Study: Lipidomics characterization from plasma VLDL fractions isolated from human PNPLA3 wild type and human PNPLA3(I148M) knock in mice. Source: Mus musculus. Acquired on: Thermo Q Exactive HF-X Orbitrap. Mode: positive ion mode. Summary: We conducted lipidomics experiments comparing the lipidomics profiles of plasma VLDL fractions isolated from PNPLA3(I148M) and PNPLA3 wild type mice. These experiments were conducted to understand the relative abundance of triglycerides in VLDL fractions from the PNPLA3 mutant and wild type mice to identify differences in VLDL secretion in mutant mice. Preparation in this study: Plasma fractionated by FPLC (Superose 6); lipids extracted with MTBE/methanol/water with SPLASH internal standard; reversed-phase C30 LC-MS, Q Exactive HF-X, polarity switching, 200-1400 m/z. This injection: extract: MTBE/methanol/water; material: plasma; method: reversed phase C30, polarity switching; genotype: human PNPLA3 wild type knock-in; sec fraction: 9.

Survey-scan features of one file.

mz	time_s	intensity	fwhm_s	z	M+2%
941.9689	1335	2.0e5	11	-	-
466.3773	1335	2.0e5	11	-	-
204.1241	1335	1.8e5	10	-	-
757.6934	1335	1.7e5	20	-	-
444.3238	1335	1.7e5	14	-	-
301.1263	1335	1.5e5	9	-	-
286.2376	1336	2.0e5	24	-	-
240.1080	1336	1.7e5	11	-	-
494.4770	1336	1.7e5	14	-	-
384.3474	1336	1.6e5	4	-	-
1084.0750	1336	1.5e5	6	-	-
605.6000	1337	2.0e5	22	-	-
857.8801	1337	1.9e5	12	-	-
212.1394	1337	1.7e5	16	-	-
267.1567	1337	1.6e5	8	-	-
390.2979	1338	2.8e5	84	-	-
918.8497	1338	2.2e5	13	-	-
509.4749	1338	2.0e5	33	-	-
221.1013	1338	1.7e5	12	-	-
210.0986	1338	1.7e5	24	-	-
440.3142	1338	1.7e5	20	-	-
890.9095	1338	1.7e5	8	-	-
257.1361	1338	1.3e5	13	-	-
325.1617	1339	1.9e5	18	-	-
270.1424	1339	1.9e5	11	-	-
373.1833	1339	1.7e5	30	-	-
322.2720	1339	1.7e5	12	-	-
311.1447	1339	1.6e5	5	-	-
892.8337	1340	3.1e5	5	-	-
1056.0425	1340	1.7e5	11	-	-
836.8080	1340	1.6e5	4	-	-
453.3982	1340	1.6e5	8	-	-
432.2383	1341	1.9e5	77	-	-
277.2020	1341	1.8e5	4	-	-
666.6192	1342	2.5e5	4	-	-
911.7758	1342	1.7e5	4	-	-
291.2539	1342	1.6e5	15	-	-
432.2805	1342	1.5e5	14	-	-
806.8153	1342	2.1e5	8	-	-
269.1606	1342	1.7e5	12	-	-
365.1923	1342	1.4e5	4	-	-
958.8804	1343	2.6e5	15	-	-
633.6312	1343	2.0e5	24	-	-
323.1826	1343	1.7e5	8	-	-
337.2342	1343	1.5e5	7	-	-
440.3853	1343	1.3e5	6	-	-
406.2930	1344	2.2e5	61	-	-
261.0658	1344	1.8e5	21	-	-
281.1595	1344	1.8e5	11	-	-
1013.0196	1344	1.5e5	11	-	-
265.2022	1345	2.2e5	18	-	-
204.1595	1345	2.1e5	36	-	-
210.0850	1345	1.8e5	25	-	-
207.1493	1345	1.8e5	14	-	-
765.7201	1346	2.4e5	83	-	-
214.0897	1346	2.1e5	16	-	-
1096.1094	1346	1.8e5	16	1	-
272.1856	1346	1.5e5	10	-	-
694.6899	1347	3.2e5	135	-	-
722.7211	1347	3.2e5	105	-	-
862.8234	1347	2.9e5	5	-	-
1012.0153	1347	2.5e5	44	-	-
746.7587	1347	2.0e5	52	-	-
213.0867	1347	1.8e5	26	-	-
283.1871	1347	1.6e5	6	-	-
704.6936	1347	1.5e5	6	-	-
746.6589	1348	4.1e5	128	-	-
392.3134	1348	3.9e5	244	-	-
757.7912	1348	2.7e5	142	-	-
731.7213	1348	2.4e5	88	-	-
801.8177	1348	2.4e5	63	-	-
705.6939	1348	2.3e5	73	-	-
813.8538	1348	2.3e5	49	-	-
876.7590	1348	2.1e5	20	-	-
677.6628	1348	2.0e5	56	-	-
1014.9988	1348	1.9e5	17	-	-
483.2721	1348	1.9e5	61	-	-
466.3765	1348	1.8e5	5	-	-
297.1670	1348	1.8e5	12	-	-
885.9106	1348	1.6e5	14	-	-
270.1425	1348	1.4e5	8	-	-
202.1438	1349	3.1e5	40	-	-
265.1270	1349	2.0e5	26	-	-
757.6935	1349	1.8e5	20	-	-
304.1209	1349	1.6e5	9	-	-
248.1120	1349	1.4e5	7	-	-
275.1464	1349	1.4e5	13	-	-
244.1405	1350	1.9e5	26	-	-
1009.0611	1350	1.9e5	9	-	-
320.2558	1350	1.8e5	21	-	-
212.1758	1350	1.7e5	15	-	-
384.3472	1350	1.6e5	11	-	-
309.1535	1350	1.5e5	10	-	-
301.1261	1350	1.4e5	11	-	-
829.7992	1351	2.3e5	38	-	-
547.2889	1351	1.9e5	22	-	-
248.1241	1352	1.8e5	14	-	-
337.2343	1352	1.7e5	14	-	-
774.7897	1352	1.4e5	11	-	-
1022.1036	1353	2.6e5	49	-	-
1068.0776	1353	2.1e5	40	-	-
1100.0939	1353	2.1e5	20	-	-
246.1203	1354	1.8e5	69	-	-
291.2537	1354	1.5e5	7	-	-
785.6890	1355	3.6e5	79	-	-
761.6707	1355	2.9e5	59	-	-
766.7185	1355	2.8e5	85	-	-
814.7151	1355	2.5e5	53	-	-
739.7043	1355	2.1e5	49	-	-
1182.1843	1355	2.0e5	31	-	-
378.3210	1355	1.8e5	10	-	-
440.3138	1355	1.7e5	12	-	-
222.1713	1355	1.4e5	4	-	-
254.1611	1355	1.3e5	9	-	-
725.6880	1356	3.1e5	135	-	-
1072.0624	1356	2.7e5	13	-	-
769.6928	1356	2.3e5	33	-	-
740.7029	1356	2.1e5	9	-	-
340.3322	1356	1.7e5	24	-	-
230.1241	1356	1.7e5	14	-	-
221.1757	1356	1.6e5	23	-	-
496.3843	1356	1.5e5	6	-	-
240.1452	1356	1.4e5	5	-	-
673.6970	1357	3.7e5	102	-	-
1007.8641	1357	3.5e5	87	-	-
381.1495	1357	3.4e5	217	-	-
1071.9397	1357	2.2e5	47	-	-
750.7532	1357	2.2e5	39	-	-
1013.9957	1357	2.1e5	20	-	-
279.1439	1357	1.9e5	43	-	-
325.1614	1357	1.8e5	11	-	-
339.1773	1357	1.8e5	7	-	-
733.7247	1357	1.8e5	7	-	-
1097.1136	1357	1.4e5	6	-	-
365.1922	1357	1.4e5	13	-	-
457.2774	1357	1.4e5	6	-	-
908.9750	1358	4.1e5	40	-	-
759.7524	1358	1.9e5	14	-	-
262.0504	1358	1.8e5	30	-	-
301.1622	1358	1.7e5	24	-	-
1084.0738	1358	1.7e5	11	-	-
211.1440	1358	1.4e5	10	-	-
310.1121	1358	1.4e5	7	-	-
265.2022	1359	1.9e5	28	-	-
221.1012	1359	1.7e5	13	-	-
787.6894	1359	1.9e5	8	-	-
309.1534	1359	1.8e5	5	-	-
751.6330	1359	1.8e5	9	-	-
227.1001	1360	3.6e5	84	-	-
726.6113	1360	2.9e5	61	-	-
717.6142	1360	2.6e5	90	-	-
909.9778	1360	2.2e5	51	-	-
771.6720	1360	1.8e5	13	-	-
212.1757	1360	1.6e5	6	-	-
649.6316	1361	2.4e5	119	-	-
1077.1614	1361	2.4e5	36	-	-
215.1755	1361	2.1e5	60	-	-
268.1400	1362	1.4e5	6	-	-
875.7561	1363	3.0e5	47	-	-
1037.0919	1363	1.9e5	11	-	-
605.6003	1363	1.9e5	20	-	-
210.0985	1363	1.7e5	6	-	-
510.4049	1364	3.3e5	53	-	-
791.6896	1364	2.2e5	99	-	-
294.9388	1364	2.1e5	7	-	-
261.1961	1364	1.9e5	26	-	-
364.3421	1365	4.0e5	121	-	-
351.3297	1365	3.4e5	50	-	-
533.5409	1365	3.2e5	108	-	-
701.7285	1365	3.0e5	138	-	-
248.0454	1365	2.6e5	223	-	-
321.2643	1365	2.3e5	26	-	-
266.1965	1365	2.2e5	58	-	-
217.1199	1365	1.5e5	6	-	-
278.2689	1365	4.2e5	11	-	-
231.0935	1365	4.1e5	14	-	-
290.2337	1365	3.4e5	24	-	-
203.1391	1365	3.1e5	74	-	-
593.5689	1365	3.0e5	50	-	-
785.8228	1365	2.7e5	62	-	-
425.3663	1365	2.7e5	243	-	-
291.2534	1365	2.6e5	7	-	-
315.1225	1365	2.2e5	5	-	-
213.1709	1365	1.9e5	11	-	-
241.2021	1365	1.8e5	14	-	-
277.2019	1365	1.6e5	25	-	-
432.2803	1365	1.6e5	11	-	-
224.1500	1365	1.6e5	10	-	-
243.1703	1365	1.6e5	10	-	-
229.1948	1366	4.3e5	4	-	-
224.9060	1366	3.9e5	24	-	-
217.1951	1366	3.8e5	4	-	-
686.6559	1366	3.7e5	10	-	-
354.3366	1366	3.6e5	37	-	-
527.4354	1366	3.4e5	11	-	-
387.3813	1366	3.3e5	4	-	-
494.4770	1366	2.9e5	28	-	-
477.4783	1366	2.8e5	115	-	-
279.1582	1366	2.7e5	19	-	-
420.3319	1366	2.7e5	17	-	-
